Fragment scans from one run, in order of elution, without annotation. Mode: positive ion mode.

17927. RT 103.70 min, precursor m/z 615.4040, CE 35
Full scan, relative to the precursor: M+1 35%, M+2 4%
strong, > 33 %:
523.3964	597.4395
medium, 8–33 %:
286.2422	221.2022	579.4239	285.2641	377.4422	441.2944	299.3530	557.4368

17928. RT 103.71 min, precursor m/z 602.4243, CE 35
strong, > 33 %:
583.4785	509.3884	510.5661	584.4501
medium, 8–33 %:
508.4158	565.4770	223.1293	222.1446
weak, ≤ 8 %:
225.1908	521.3100

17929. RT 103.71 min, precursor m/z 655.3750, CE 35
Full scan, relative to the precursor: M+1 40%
strong, > 33 %:
597.4474
medium, 8–33 %:
563.4230	549.3273	637.5211
weak, ≤ 8 %:
636.4235	539.5258	505.3312

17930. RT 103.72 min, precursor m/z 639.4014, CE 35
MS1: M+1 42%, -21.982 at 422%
strong, > 33 %:
581.5352
medium, 8–33 %:
547.4061	533.5485
weak, ≤ 8 %:
475.4276	489.4483

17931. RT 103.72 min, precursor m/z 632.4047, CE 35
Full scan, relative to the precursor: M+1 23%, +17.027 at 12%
strong, > 33 %:
615.4350	598.3921	613.5894	599.3552
medium, 8–33 %:
520.3017	597.5092	582.3331	325.0128	557.5879	539.6207

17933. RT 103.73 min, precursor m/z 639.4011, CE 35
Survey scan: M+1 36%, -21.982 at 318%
strong, > 33 %:
581.4439
medium, 8–33 %:
547.5256	533.5174
weak, ≤ 8 %:
489.4245	475.3356	621.3471

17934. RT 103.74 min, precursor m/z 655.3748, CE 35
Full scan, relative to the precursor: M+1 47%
strong, > 33 %:
597.4283
medium, 8–33 %:
563.4384	549.3699
weak, ≤ 8 %:
637.4799	505.3944	491.3787	539.3329

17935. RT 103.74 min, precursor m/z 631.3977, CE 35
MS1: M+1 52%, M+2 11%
strong, > 33 %:
598.5368	543.7252	613.5641	221.2828	539.3554	612.2476	587.4323
medium, 8–33 %:
251.2568	441.1948	585.7215

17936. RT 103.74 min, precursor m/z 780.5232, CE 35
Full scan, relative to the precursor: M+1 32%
strong, > 33 %:
687.4979	762.0215	581.5123	735.8871	762.6811	745.4847	721.5884	722.7104	617.5649	599.6157

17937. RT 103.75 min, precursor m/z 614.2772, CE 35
strong, > 33 %:
595.4290	596.4875	521.2632
medium, 8–33 %:
571.5170	585.5437	415.2217	307.2000	289.2667	465.7498	597.5721

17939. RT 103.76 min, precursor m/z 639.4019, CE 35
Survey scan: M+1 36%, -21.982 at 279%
strong, > 33 %:
581.5446
medium, 8–33 %:
547.5006	533.4835	475.5308
weak, ≤ 8 %:
621.4997	441.4628	489.4191

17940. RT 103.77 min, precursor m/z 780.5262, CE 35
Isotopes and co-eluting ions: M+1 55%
strong, > 33 %:
687.7338
medium, 8–33 %:
581.3151	547.4781	461.4700	582.6223	597.2684	762.6088	761.8979	586.3297	484.4914

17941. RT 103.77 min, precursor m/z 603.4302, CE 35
strong, > 33 %:
584.5015	510.4380
medium, 8–33 %:
585.4930	509.5360	511.4361	566.5741	508.5233	220.9462
weak, ≤ 8 %:
379.3127	403.3605

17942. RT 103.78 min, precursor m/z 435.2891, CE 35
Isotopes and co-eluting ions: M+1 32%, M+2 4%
strong, > 33 %:
418.3898	417.3320	299.3451	195.0401	377.4086
medium, 8–33 %:
300.3107	378.3612	335.3437	167.1487	393.3500

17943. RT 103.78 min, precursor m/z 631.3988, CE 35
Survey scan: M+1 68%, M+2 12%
strong, > 33 %:
598.2971	613.5471	539.3012
medium, 8–33 %:
221.1735	614.4832	327.3930	612.6030	299.2615	283.0615	506.4613

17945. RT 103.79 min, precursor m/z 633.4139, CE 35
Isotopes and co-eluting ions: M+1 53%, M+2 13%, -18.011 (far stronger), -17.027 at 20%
strong, > 33 %:
615.5897	599.4752
medium, 8–33 %:
614.5960	286.1940	221.2159	540.4935	587.5143	409.2191	598.8282	600.5815

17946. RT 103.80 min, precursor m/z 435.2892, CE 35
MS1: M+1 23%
strong, > 33 %:
417.3443	418.3247	377.3316	299.3569
medium, 8–33 %:
378.4326	195.1827	335.3073	375.2851	233.2436	289.2706

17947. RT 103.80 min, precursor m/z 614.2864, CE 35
strong, > 33 %:
595.5266	596.6414
medium, 8–33 %:
522.4279	377.4113	599.6313	521.3930	333.2687	227.1496	405.4760	577.4003

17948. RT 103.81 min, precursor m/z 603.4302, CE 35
strong, > 33 %:
584.4755	510.4016	509.5617
medium, 8–33 %:
585.4793	511.4895	566.4387	222.1687	221.0699
weak, ≤ 8 %:
508.4215	210.2306

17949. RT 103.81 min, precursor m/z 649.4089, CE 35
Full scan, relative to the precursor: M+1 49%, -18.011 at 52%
strong, > 33 %:
616.3972
medium, 8–33 %:
631.5248	617.4604	289.3097	632.6835	221.2125	189.2053	593.4709	557.3641	537.5362

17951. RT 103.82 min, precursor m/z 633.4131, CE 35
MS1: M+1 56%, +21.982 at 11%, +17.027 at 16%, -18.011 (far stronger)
strong, > 33 %:
615.4221	599.5568	614.3846
medium, 8–33 %:
221.0975	540.3895	598.6568	587.4985	222.1384	541.3231	539.4299

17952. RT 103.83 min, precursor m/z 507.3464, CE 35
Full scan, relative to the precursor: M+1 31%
strong, > 33 %:
490.5188	281.1688	489.5841	416.3058	415.3179
medium, 8–33 %:
282.3049	221.2336	299.1718	300.2881	223.1669

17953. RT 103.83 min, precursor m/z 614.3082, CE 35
strong, > 33 %:
595.5640	521.5162
medium, 8–33 %:
596.4545	255.2580	405.2426	245.3094	567.7256	597.3597	441.0673	585.7502

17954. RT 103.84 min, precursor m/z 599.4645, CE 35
strong, > 33 %:
507.4584	581.5830
medium, 8–33 %:
221.1418
weak, ≤ 8 %:
281.1939	441.3705	489.3761	493.3485	563.4868	209.1031	299.1950

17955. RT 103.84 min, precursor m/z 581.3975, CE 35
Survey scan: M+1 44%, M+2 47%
strong, > 33 %:
489.4747	563.5292
medium, 8–33 %:
221.2187	373.2928	423.2235	401.4398	383.2640	507.4957	289.1630	525.5190

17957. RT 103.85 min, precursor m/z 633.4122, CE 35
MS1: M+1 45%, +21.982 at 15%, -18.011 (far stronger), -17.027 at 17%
strong, > 33 %:
599.4384	615.4366	614.6138
medium, 8–33 %:
587.3288	540.4415	221.1069	597.7027	222.1473	287.3419	299.1003

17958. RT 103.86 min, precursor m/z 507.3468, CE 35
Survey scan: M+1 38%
strong, > 33 %:
490.3557	282.2281	489.4098	281.2069	416.3971
medium, 8–33 %:
472.4493	299.2681	221.1100	207.1310	209.1970

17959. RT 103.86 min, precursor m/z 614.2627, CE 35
strong, > 33 %:
595.5555	596.4243
medium, 8–33 %:
312.1685	307.2604	405.3443	521.8410	495.5881	221.2365	540.3857	378.2474

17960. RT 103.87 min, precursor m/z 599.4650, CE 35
strong, > 33 %:
507.4349	581.5674
medium, 8–33 %:
221.1889
weak, ≤ 8 %:
489.3935	391.3870	281.2624	563.5029	377.3204	207.2173	364.2632

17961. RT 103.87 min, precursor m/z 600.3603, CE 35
strong, > 33 %:
507.4467	581.4462
medium, 8–33 %:
508.5505	221.1931	582.5217
weak, ≤ 8 %:
563.5521	377.3333	441.3587	281.1444	391.3571

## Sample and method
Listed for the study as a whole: Petroselinum crispum, blank sample
MS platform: LTQ-FT (Thermo Fisher Scientific)
This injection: tissue: shoot; organism: Petroselinum crispum; treatment: cultivation shelf grown; cultivar: Paramount
Title: LC-MS analysis of parsley
Repository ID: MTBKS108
